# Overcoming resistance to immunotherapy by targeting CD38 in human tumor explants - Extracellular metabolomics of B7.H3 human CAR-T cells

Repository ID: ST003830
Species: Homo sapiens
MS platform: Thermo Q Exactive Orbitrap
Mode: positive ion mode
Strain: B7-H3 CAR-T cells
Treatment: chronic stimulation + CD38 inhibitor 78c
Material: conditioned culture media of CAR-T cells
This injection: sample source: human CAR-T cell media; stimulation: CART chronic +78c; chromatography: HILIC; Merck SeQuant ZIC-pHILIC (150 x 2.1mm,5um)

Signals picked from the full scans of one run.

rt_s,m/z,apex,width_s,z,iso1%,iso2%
294,404.218,9.3e5,22,-,-,-
294,177.103,8.0e5,25,-,-,-
294,88.278,5.7e5,24,-,-,-
294,464.162,5.4e5,11,-,-,-
294,271.093,4.0e5,16,-,-,-
295,124.085,9.8e5,13,-,-,-
295,347.137,6.2e5,25,-,-,-
295,411.124,5.8e5,25,-,-,-
295,377.105,5.7e5,28,-,-,-
295,93.070,4.6e5,11,-,-,-
296,331.109,2.8e6,36,-,-,-
296,121.078,2.1e6,10,-,-,-
296,353.140,2.1e6,54,-,-,-
296,120.089,9.1e5,15,-,-,-
296,393.070,6.1e5,33,-,-,-
296,241.064,4.3e5,22,-,-,-
296,314.109,4.2e5,38,-,-,-
296,273.108,3.9e5,32,-,-,-
296,392.182,3.8e5,14,-,-,-
298,114.037,2.5e6,20,-,-,-
298,210.050,1.7e6,16,-,-,-
298,377.094,1.2e6,10,-,-,-
298,398.129,1.0e6,17,-,-,-
298,728.211,9.3e5,24,-,-,-
298,166.110,8.9e5,17,-,-,-
298,417.110,8.8e5,10,-,-,-
298,120.095,7.6e5,17,-,-,-
298,152.108,7.6e5,21,-,-,-
298,481.175,6.7e5,25,-,-,-
298,252.034,6.7e5,31,-,-,-
298,158.090,6.5e5,14,-,-,-
298,352.941,6.4e5,15,-,-,-
298,326.158,4.6e5,16,-,-,-
298,340.114,4.3e5,38,-,-,-
298,420.202,3.8e5,10,-,-,-
298,506.208,3.3e5,11,-,-,-
299,109.101,4.4e5,34,-,-,-
300,237.196,4.1e5,37,-,-,-
301,173.045,1.6e6,20,-,-,-
301,155.034,1.1e6,18,-,-,-
301,294.170,5.4e5,23,-,-,-
301,162.039,5.0e5,9,-,-,-
302,268.134,1.0e6,21,-,-,-
302,206.049,3.5e5,17,-,-,-
303,395.127,2.5e6,26,1,23,8
303,258.134,2.3e6,31,-,-,-
303,320.151,1.1e6,11,-,-,-
303,415.099,8.7e5,31,-,-,-
303,123.041,6.3e5,15,-,-,-
303,166.031,6.0e5,8,-,-,-
303,120.046,5.9e5,7,-,-,-
303,168.065,5.4e5,16,-,-,-
303,127.123,5.3e5,13,-,-,-
303,352.068,3.7e5,16,-,-,-
303,312.127,3.4e5,18,-,-,-
303,155.045,3.3e5,15,-,-,-
304,157.061,2.9e6,31,-,-,-
304,245.113,1.4e6,37,-,-,-
304,307.111,1.3e6,40,-,-,-
304,325.122,1.1e6,38,-,-,-
304,248.149,1.1e6,32,-,-,-
304,152.082,9.2e5,17,-,-,-
304,88.076,8.5e5,23,-,-,-
304,234.149,8.2e5,32,-,-,-
304,138.055,6.9e5,16,-,-,-
304,168.113,6.7e5,24,-,-,-
304,198.078,5.6e5,16,-,-,-
304,222.080,4.4e5,18,-,-,-
304,139.087,4.0e5,21,-,-,-
304,491.236,4.0e5,6,-,-,-
306,137.082,9.7e5,13,-,-,-
306,347.083,8.7e5,11,-,-,-
306,331.130,7.3e5,16,-,-,-
306,332.112,6.0e5,33,-,-,-
306,192.102,5.8e5,28,-,-,-
306,347.104,4.8e5,31,-,-,-
306,376.177,4.4e5,20,-,-,-
306,231.149,4.1e5,6,-,-,-
306,357.119,3.5e5,17,-,-,-
306,256.093,3.5e5,55,-,-,-
306,301.103,3.3e5,10,-,-,-
307,458.201,6.6e5,10,-,-,-
307,412.129,5.0e5,17,-,-,-
307,358.167,4.1e5,13,-,-,-
308,394.188,3.1e6,20,-,-,-
308,189.074,1.4e6,14,-,-,-
308,144.066,1.3e6,23,-,-,-
308,195.077,1.1e6,18,-,-,-
308,129.066,1.1e6,22,-,-,-
308,200.092,9.8e5,51,-,-,-
308,214.091,9.2e5,33,-,-,-
308,287.141,8.9e5,11,-,-,-
308,127.050,8.4e5,15,-,-,-
308,273.119,8.0e5,11,-,-,-
308,114.055,7.6e5,20,-,-,-
308,240.098,7.4e5,26,-,-,-
308,199.072,5.6e5,11,-,-,-
308,74.097,5.3e5,34,-,-,-
308,315.090,4.9e5,17,-,-,-
308,128.107,4.2e5,21,-,-,-
308,168.139,3.9e5,33,-,-,-
308,254.141,3.9e5,11,-,-,-
308,164.093,3.5e5,10,-,-,-
308,100.076,3.4e5,7,-,-,-
308,212.128,3.3e5,20,-,-,-
308,98.060,3.3e5,11,-,-,-
309,186.076,3.0e6,18,-,-,-
309,313.092,2.9e6,20,-,-,-
309,201.124,2.1e6,17,-,-,-
309,201.087,2.0e6,20,-,-,-
309,139.098,1.8e6,13,-,-,-
309,230.139,1.8e6,34,-,-,-
309,102.055,1.3e6,20,-,-,-
309,137.039,1.2e6,15,-,-,-
309,312.152,1.0e6,15,-,-,-
309,510.227,9.4e5,13,-,-,-
309,122.071,8.1e5,14,-,-,-
309,151.087,7.0e5,26,-,-,-
309,158.093,6.2e5,34,-,-,-
309,261.041,5.6e5,18,-,-,-
309,184.061,5.1e5,25,-,-,-
309,130.050,4.7e5,23,-,-,-
309,152.048,4.0e5,44,-,-,-
309,283.140,3.9e5,15,-,-,-
309,279.051,3.4e5,14,-,-,-
309,189.087,3.3e5,22,-,-,-
310,98.071,2.2e6,6,-,-,-
310,101.071,9.1e5,11,-,-,-
310,126.103,9.0e5,8,-,-,-
310,126.060,3.6e5,11,-,-,-
310,388.125,3.6e5,14,-,-,-
311,149.064,1.3e6,31,-,-,-
311,242.114,1.1e6,24,-,-,-
311,240.109,1.0e6,13,-,-,-
311,149.071,5.2e5,45,-,-,-
311,283.122,3.9e5,51,-,-,-
311,144.051,3.3e5,10,-,-,-
313,127.087,2.9e6,8,-,-,-
313,73.076,2.3e6,5,-,-,-
313,137.082,1.5e6,8,-,-,-
313,123.081,1.1e6,15,-,-,-
313,140.082,1.1e6,8,-,-,-
313,183.077,9.4e5,18,-,-,-
313,97.076,8.7e5,14,-,-,-
313,193.109,6.4e5,9,-,-,-
313,156.051,6.1e5,17,-,-,-
313,126.055,6.1e5,33,-,-,-
313,163.098,5.1e5,13,-,-,-
313,207.124,4.8e5,17,-,-,-
313,188.093,4.7e5,14,-,-,-
313,115.087,4.6e5,18,-,-,-
313,226.069,4.2e5,10,-,-,-
313,364.136,4.1e5,11,-,-,-
314,101.041,1.5e6,15,-,-,-
314,137.042,1.5e6,15,-,-,-
314,175.077,8.7e5,15,-,-,-
314,393.192,7.5e5,21,-,-,-
314,178.073,6.7e5,15,-,-,-
314,315.103,6.4e5,10,-,-,-
314,141.071,6.0e5,10,-,-,-
314,137.088,5.5e5,9,-,-,-
314,415.123,4.5e5,14,-,-,-
314,118.067,4.0e5,15,-,-,-
314,124.057,3.9e5,15,-,-,-
314,327.119,3.5e5,17,-,-,-
315,215.070,2.9e6,13,-,-,-
315,255.098,2.8e6,45,1,14,-
315,209.118,2.4e6,14,-,-,-
315,292.125,2.0e6,16,-,-,-
315,157.067,1.7e6,14,-,-,-
315,192.092,1.6e6,14,-,-,-
315,308.155,1.1e6,15,-,-,-
315,248.094,1.1e6,20,-,-,-
315,273.085,1.1e6,13,-,-,-
315,127.056,1.0e6,15,-,-,-
315,194.085,7.5e5,33,-,-,-
315,395.191,6.2e5,18,-,-,-
315,145.048,4.6e5,17,-,-,-
315,178.123,4.4e5,32,-,-,-
315,74.060,4.2e5,38,-,-,-
315,312.095,4.1e5,20,-,-,-
315,156.071,4.0e5,14,-,-,-
315,408.188,3.7e5,13,-,-,-
315,514.155,3.5e5,16,-,-,-
316,410.181,1.9e6,15,-,-,-
316,413.125,1.6e6,18,-,-,-
316,409.185,1.3e6,16,-,-,-
316,228.098,1.2e6,16,-,-,-
316,124.063,1.1e6,16,-,-,-
316,119.035,8.2e5,16,-,-,-
316,185.056,7.6e5,20,-,-,-
316,168.066,6.6e5,14,-,-,-
316,89.071,6.0e5,23,-,-,-
316,160.061,5.1e5,21,-,-,-
316,104.107,4.7e5,21,-,-,-
316,186.160,4.6e5,53,-,-,-
316,87.064,4.2e5,23,-,-,-
316,207.072,4.2e5,14,-,-,-
316,259.137,4.0e5,20,-,-,-
317,175.002,3.1e6,18,-,-,-
